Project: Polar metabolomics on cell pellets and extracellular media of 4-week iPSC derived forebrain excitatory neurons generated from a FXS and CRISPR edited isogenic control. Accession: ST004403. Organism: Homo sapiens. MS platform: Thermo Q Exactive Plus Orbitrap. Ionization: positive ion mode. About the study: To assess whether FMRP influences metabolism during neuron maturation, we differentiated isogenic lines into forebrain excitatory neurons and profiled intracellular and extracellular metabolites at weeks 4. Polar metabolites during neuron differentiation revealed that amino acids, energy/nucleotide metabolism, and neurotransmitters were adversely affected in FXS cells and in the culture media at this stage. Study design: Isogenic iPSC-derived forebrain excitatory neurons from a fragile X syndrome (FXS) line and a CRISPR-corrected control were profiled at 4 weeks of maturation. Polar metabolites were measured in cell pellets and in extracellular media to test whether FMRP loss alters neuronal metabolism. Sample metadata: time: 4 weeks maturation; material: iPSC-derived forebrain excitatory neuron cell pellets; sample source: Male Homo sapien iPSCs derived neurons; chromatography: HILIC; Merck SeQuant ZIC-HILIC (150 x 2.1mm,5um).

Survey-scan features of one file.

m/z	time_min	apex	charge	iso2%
120.102	8.67	2.9e5	-	-
367.115	8.72	6.4e5	-	-
159.077	8.72	5.8e5	-	-
207.059	8.72	2.4e5	-	-
184.108	8.74	4.9e5	-	-
582.211	8.74	4.2e5	-	-
263.055	8.74	3.9e5	-	-
114.055	8.74	2.5e5	-	-
90.092	8.79	1.1e6	-	-
302.063	8.79	6.0e5	-	-
284.053	8.79	5.9e5	-	-
184.094	8.79	4.9e5	-	-
88.113	8.79	3.7e5	-	-
417.091	8.81	5.3e5	-	-
428.179	8.81	2.1e5	-	-
201.087	8.81	1.4e5	-	-
149.071	8.84	2.1e5	-	-
578.175	8.84	2.0e5	-	-
168.066	8.84	1.2e5	-	-
72.045	8.84	9.4e4	-	-
315.143	8.86	2.7e5	-	-
125.038	8.86	2.0e5	-	-
91.030	8.86	1.6e5	-	-
628.126	8.86	1.4e5	-	-
115.089	8.86	1.2e5	-	-
182.093	8.88	2.0e5	-	-
428.037	8.91	8.0e5	-	-
214.091	8.91	7.8e5	-	-
136.062	8.91	6.6e5	-	-
455.076	8.91	2.0e5	-	-
500.246	8.91	1.6e5	-	-
209.033	8.91	1.3e5	-	-
250.051	8.91	1.3e5	-	-
145.097	8.91	1.2e5	-	-
285.119	8.91	7.2e4	-	-
120.056	8.91	6.8e4	-	-
112.051	8.93	4.5e5	-	-
194.033	8.93	2.4e5	-	-
250.627	8.93	2.2e5	-	-
138.103	8.93	2.1e5	-	-
212.053	8.93	1.7e5	-	-
431.073	8.93	1.3e5	-	-
639.072	8.93	8.0e4	-	-
312.002	8.93	7.3e4	-	-
308.064	8.93	7.3e4	-	-
437.065	8.93	7.2e4	-	-
156.066	8.93	6.6e4	-	-
123.041	8.95	9.8e5	1	-
87.092	8.95	9.1e5	1	-
340.028	8.95	2.1e5	-	-
606.145	8.95	2.1e5	-	-
205.082	8.95	1.7e5	-	-
275.039	8.95	1.5e5	-	-
81.018	8.95	1.3e5	-	-
101.108	8.95	1.3e5	-	-
239.106	8.95	1.1e5	-	-
114.071	8.95	1.1e5	-	-
270.148	8.95	1.0e5	-	-
187.108	8.95	9.7e4	-	-
845.149	8.95	9.2e4	-	-
165.068	8.95	9.1e4	-	-
264.040	8.95	7.9e4	-	-
103.076	8.95	7.9e4	-	-
197.129	8.95	7.5e4	-	-
231.989	8.95	7.1e4	-	-
405.009	8.95	6.7e4	-	-
456.201	8.95	6.3e4	-	-
213.040	8.98	4.3e5	-	-
634.115	8.98	4.0e5	-	-
194.085	8.98	3.5e5	-	-
195.017	8.98	2.1e5	-	-
156.070	8.98	1.7e5	-	-
483.046	8.98	1.5e5	-	-
353.185	8.98	1.4e5	-	-
343.112	8.98	9.9e4	-	-
519.127	8.98	9.3e4	-	-
302.196	8.98	8.7e4	-	-
377.098	8.98	7.5e4	-	-
159.100	8.98	7.3e4	-	-
236.164	8.98	7.0e4	-	-
171.146	8.98	7.0e4	-	-
172.113	8.98	5.6e4	-	-
234.025	9.00	8.6e5	-	-
216.014	9.00	7.7e5	-	-
445.061	9.00	7.3e5	1	-
227.223	9.00	5.2e5	-	-
204.087	9.00	4.5e5	-	-
608.089	9.00	4.0e5	1	-
343.165	9.00	3.0e5	-	-
325.102	9.00	2.2e5	-	-
158.081	9.00	2.1e5	-	-
234.077	9.00	1.9e5	-	-
172.072	9.00	1.2e5	-	-
268.177	9.00	1.2e5	-	-
325.154	9.00	1.1e5	-	-
166.046	9.00	1.0e5	-	-
345.140	9.00	9.4e4	-	-
198.128	9.00	6.7e4	-	-
121.076	9.00	5.0e4	-	-
245.113	9.03	8.3e5	1	-
70.066	9.03	6.9e5	-	-
290.020	9.03	4.1e5	-	-
656.096	9.03	2.6e5	-	-
237.996	9.03	2.2e5	-	-
377.185	9.03	1.5e5	-	-
249.999	9.03	1.4e5	-	-
191.066	9.03	1.3e5	-	-
564.098	9.03	1.2e5	-	-
260.053	9.03	1.2e5	-	-
505.027	9.03	1.1e5	-	-
211.029	9.03	9.0e4	-	-
126.092	9.03	8.7e4	-	-
79.042	9.03	8.7e4	-	-
133.074	9.03	7.4e4	-	-
286.310	9.03	6.0e4	-	-
141.051	9.03	4.8e4	-	-
96.081	9.05	7.8e5	1	-
227.125	9.05	4.6e5	-	-
136.048	9.05	2.3e5	-	-
115.064	9.05	2.1e5	-	-
325.092	9.05	8.3e4	-	-
337.179	9.05	7.8e4	-	-
615.154	9.05	7.2e4	-	-
127.123	9.05	6.9e4	-	-
178.086	9.05	6.5e4	-	-
113.110	9.05	6.0e4	-	-
368.425	9.05	4.9e4	-	-
353.062	9.07	5.4e5	-	-
157.074	9.07	3.0e5	-	-
138.055	9.07	2.6e5	-	-
498.219	9.07	2.2e5	-	-
335.175	9.07	1.0e5	-	-
178.059	9.07	9.9e4	-	-
279.093	9.07	8.1e4	-	-
630.070	9.07	7.5e4	-	-
282.118	9.07	6.1e4	-	-
93.045	9.10	2.1e5	-	-
375.044	9.10	2.1e5	-	-
428.276	9.10	2.0e5	-	-
280.169	9.10	1.9e5	-	-
324.059	9.10	1.4e5	-	-
214.099	9.10	1.4e5	-	-
330.073	9.10	1.3e5	-	-
365.105	9.10	1.2e5	-	-
239.031	9.10	1.1e5	-	-
400.244	9.10	8.2e4	-	-
313.176	9.10	7.9e4	-	-
180.045	9.10	7.4e4	-	-
204.134	9.10	6.8e4	-	-
397.026	9.10	6.2e4	-	-
436.342	9.10	6.2e4	-	-
326.280	9.10	5.8e4	-	-
89.060	9.10	5.0e4	-	-
123.092	9.10	4.9e4	-	-
87.092	9.12	8.5e5	-	-
159.149	9.12	2.5e5	-	-
276.119	9.12	1.8e5	-	-
347.074	9.12	1.0e5	-	-
257.153	9.12	9.5e4	-	-
117.066	9.12	7.8e4	-	-
228.171	9.12	6.7e4	-	-
279.686	9.12	6.4e4	-	-
164.092	9.12	6.1e4	-	-
301.147	9.12	5.4e4	-	-
267.174	9.15	8.8e5	-	-
262.103	9.15	2.2e5	-	-
185.990	9.15	2.0e5	-	-
388.181	9.15	1.6e5	-	-
339.264	9.15	1.5e5	-	-
139.050	9.15	1.2e5	-	-
327.009	9.15	9.3e4	-	-
220.004	9.15	9.1e4	-	-
71.074	9.15	8.1e4	-	-
286.238	9.15	5.8e4	-	-
321.952	9.17	1.3e5	-	-
292.142	9.17	1.0e5	-	-
323.109	9.17	8.1e4	-	-
283.967	9.17	8.1e4	-	-
343.012	9.17	7.6e4	-	-
173.129	9.17	7.0e4	-	-
186.112	9.17	6.7e4	-	-
201.160	9.17	6.3e4	-	-
133.076	9.17	4.6e4	-	-
284.197	9.20	2.3e5	-	-
305.027	9.20	2.2e5	-	-
299.970	9.20	2.1e5	-	-
401.918	9.20	1.3e5	-	-
120.966	9.20	9.2e4	-	-
168.069	9.20	6.6e4	-	-
134.071	9.20	6.2e4	-	-
209.139	9.20	5.4e4	-	-
137.046	9.20	5.3e4	-	-
400.976	9.20	5.1e4	-	-
110.097	9.20	5.0e4	-	-
144.982	9.22	9.3e5	-	-
231.098	9.22	8.7e5	1	-
164.008	9.22	6.6e5	-	-
235.092	9.22	1.8e5	-	-
187.071	9.22	1.1e5	-	-
205.035	9.22	1.0e5	-	-
